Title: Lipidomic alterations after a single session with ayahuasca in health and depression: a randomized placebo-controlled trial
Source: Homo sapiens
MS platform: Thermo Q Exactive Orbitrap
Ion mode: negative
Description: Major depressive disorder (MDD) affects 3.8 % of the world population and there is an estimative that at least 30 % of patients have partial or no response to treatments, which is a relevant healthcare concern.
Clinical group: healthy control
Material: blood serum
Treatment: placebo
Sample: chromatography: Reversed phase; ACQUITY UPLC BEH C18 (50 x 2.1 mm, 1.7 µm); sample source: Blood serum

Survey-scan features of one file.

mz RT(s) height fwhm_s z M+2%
317.1241 769 2.1e5 6 - -
315.2540 769 2.0e5 6 - -
409.1635 770 4.6e5 52 - -
425.2757 770 2.3e5 7 - -
436.1821 770 2.1e5 34 - -
122.0329 770 1.8e5 12 - -
126.9050 771 2.1e5 9 - -
341.1370 771 4.0e5 47 - -
132.9235 771 3.2e5 77 - -
337.1422 771 2.9e5 47 - -
337.1060 771 2.3e5 16 - -
338.2392 771 2.2e5 5 - -
353.3060 771 1.9e5 11 - -
464.2136 771 1.6e5 6 - -
410.1624 773 3.8e5 42 - -
367.1527 773 3.5e5 84 - -
519.1491 773 3.0e5 39 - -
406.1716 773 2.1e5 12 - -
418.2153 773 2.1e5 9 - -
531.3169 773 1.6e5 9 - -
451.2104 774 4.1e5 31 - -
253.0847 774 2.2e5 12 - -
117.9191 774 1.9e5 6 - -
339.1215 774 1.9e5 8 - -
443.2283 774 1.7e5 14 - -
459.9697 774 1.5e5 5 - -
419.2653 774 2.5e5 6 - -
197.0819 774 2.0e5 14 - -
144.1110 774 1.9e5 5 - -
282.2522 774 1.8e5 4 - -
377.1732 775 2.1e5 15 - -
260.9463 776 3.4e5 19 - -
411.1617 776 2.3e5 5 - -
307.0955 776 4.1e5 52 - -
397.1621 776 3.3e5 24 - -
323.1265 776 2.9e5 28 - -
395.1837 776 2.5e5 48 - -
381.1322 776 2.5e5 15 - -
101.0608 776 1.5e5 5 - -
327.1451 777 2.1e5 6 - -
401.2542 777 2.0e5 10 - -
361.9894 777 1.9e5 14 - -
319.1399 777 1.9e5 4 - -
257.2396 777 1.9e5 9 - -
485.3064 778 4.2e5 26 - -
453.2260 778 2.0e5 16 - -
449.1947 778 1.9e5 12 - -
323.0906 778 1.6e5 4 - -
498.1705 778 1.5e5 6 - -
453.1900 779 2.2e5 5 - -
397.1998 779 2.1e5 9 - -
381.2048 779 2.1e5 12 - -
281.0369 779 1.9e5 4 - -
341.2064 779 1.5e5 7 - -
363.1576 779 1.4e5 6 - -
206.9745 779 3.3e5 16 - -
536.2712 779 2.6e5 37 - -
439.2105 779 2.6e5 11 - -
179.9555 779 2.4e5 12 - -
335.2357 779 2.0e5 9 - -
317.1241 779 1.9e5 6 - -
222.9520 780 4.7e5 33 - -
484.3123 780 4.2e5 24 - -
155.9111 780 2.6e5 15 - -
200.9047 780 2.4e5 9 - -
481.2216 780 1.5e5 4 - -
351.1216 781 3.7e5 36 - -
369.1277 781 3.5e5 49 - -
335.1266 781 3.1e5 48 - -
241.0710 781 3.1e5 37 - -
321.1111 781 2.7e5 37 - -
355.1528 781 2.7e5 32 - -
165.0669 781 2.5e5 11 - -
125.0607 781 2.4e5 4 - -
157.9082 781 2.1e5 7 - -
341.2228 781 2.0e5 31 - -
480.2452 781 2.0e5 10 - -
214.1085 781 1.8e5 5 - -
329.1522 781 1.6e5 4 - -
146.8667 781 2.9e5 16 - -
279.1005 781 2.8e5 62 - -
230.9148 781 2.5e5 13 - -
293.1162 781 1.9e5 16 - -
355.1117 781 1.8e5 9 - -
325.1059 782 2.7e5 23 - -
395.1475 782 2.1e5 12 - -
399.1791 782 2.0e5 6 - -
264.1605 782 1.8e5 6 - -
347.2077 782 1.8e5 8 - -
373.2230 782 1.8e5 6 - -
391.1531 782 1.7e5 9 - -
561.3265 782 1.6e5 8 - -
173.8856 783 4.2e5 13 - -
383.1434 783 3.8e5 98 - -
187.0612 783 2.6e5 29 - -
293.0800 783 2.3e5 24 - -
311.2229 783 1.8e5 13 - -
357.1320 783 1.8e5 8 - -
197.9302 784 4.3e5 21 - -
108.9965 784 3.9e5 81 - -
349.1422 784 3.7e5 49 - -
339.1577 784 2.4e5 33 - -
353.1734 784 2.1e5 28 - -
173.0042 784 4.9e5 12 - -
134.8947 784 2.8e5 6 - -
391.1977 784 1.8e5 9 - -
509.2521 785 2.7e5 33 - -
437.1950 785 2.6e5 22 - -
259.0823 785 2.5e5 26 - -
141.0225 785 2.4e5 6 - -
411.2152 785 2.0e5 5 - -
295.1315 785 1.9e5 7 - -
594.2777 785 1.8e5 4 - -
381.1684 786 3.1e5 78 - -
541.3231 786 2.9e5 28 - -
450.1986 786 2.9e5 10 - -
325.1421 786 2.7e5 39 - -
255.0876 786 2.7e5 36 - -
301.2021 786 2.6e5 11 - -
256.2002 786 1.8e5 8 - -
323.0212 786 3.9e5 17 - -
489.2479 786 3.4e5 19 - -
277.9362 786 3.0e5 26 - -
286.9691 786 2.8e5 21 - -
144.8696 786 2.7e5 14 - -
684.5967 786 2.5e5 6 - -
250.9172 786 2.2e5 16 - -
297.1345 786 2.0e5 5 - -
459.2235 786 2.0e5 6 - -
619.2996 786 1.8e5 9 - -
261.0980 786 1.8e5 7 - -
445.2579 787 2.4e5 13 - -
511.3302 787 2.2e5 13 - -
357.2284 787 2.0e5 16 - -
192.1394 787 1.9e5 11 - -
335.8952 787 1.7e5 7 - -
427.1739 787 1.6e5 6 - -
380.0326 788 3.5e5 21 - -
361.0425 788 2.2e5 11 - -
489.2699 788 2.0e5 3 - -
145.0870 788 1.9e5 29 - -
369.1683 788 1.8e5 6 - -
281.1747 788 1.7e5 7 - -
130.9921 788 4.2e5 7 - -
618.2985 788 4.0e5 9 - -
334.9174 788 2.5e5 18 - -
593.2771 788 2.5e5 14 - -
531.2832 788 2.2e5 5 - -
229.0717 788 2.1e5 12 - -
381.2042 788 2.0e5 4 - -
243.1964 788 1.9e5 6 - -
375.2389 788 1.7e5 4 - -
204.9938 789 3.4e5 22 - -
159.9789 789 2.9e5 58 - -
357.1555 789 2.5e5 7 - -
591.2798 790 4.4e5 17 - -
182.9500 790 2.4e5 16 - -
475.1748 790 1.9e5 13 - -
305.1757 791 3.8e5 7 - -
414.9232 791 3.7e5 20 - -
131.0713 791 2.2e5 14 - -
487.2553 791 2.1e5 8 - -
325.2010 791 2.1e5 11 - -
489.1904 791 2.1e5 10 - -
306.0265 791 4.1e5 14 - -
441.9424 791 3.2e5 9 - -
307.9976 791 2.8e5 11 - -
496.9265 791 2.8e5 11 - -
247.1187 791 2.6e5 21 - -
139.0765 791 2.4e5 16 - -
437.0277 791 1.9e5 6 - -
332.9203 792 4.4e5 16 - -
443.0454 792 3.1e5 16 - -
364.9787 792 2.8e5 11 - -
101.0608 792 2.2e5 6 - -
473.2384 792 2.2e5 14 - -
150.0018 792 1.9e5 16 - -
198.9755 793 4.3e5 14 - -
359.9392 793 4.2e5 20 - -
452.2939 793 3.7e5 11 - -
338.9370 793 3.1e5 14 - -
523.9454 793 2.3e5 6 - -
357.9681 793 2.3e5 9 - -
206.9945 793 2.1e5 6 - -
687.5718 793 2.0e5 11 - -
440.9649 793 4.8e5 12 - -
365.9561 793 3.7e5 9 - -
539.3453 793 3.4e5 20 - -
389.0766 793 2.9e5 13 - -
319.0337 793 2.1e5 5 - -
198.1135 793 1.8e5 10 - -
146.9690 793 1.7e5 10 - -
239.0536 794 4.9e5 11 - -
209.0671 794 3.5e5 58 - -
225.9946 794 3.1e5 18 - -
250.9814 794 3.0e5 5 - -
401.1814 794 2.8e5 4 - -
257.0520 794 2.3e5 8 - -
255.0488 794 2.3e5 9 - -
207.0661 794 2.1e5 13 - -
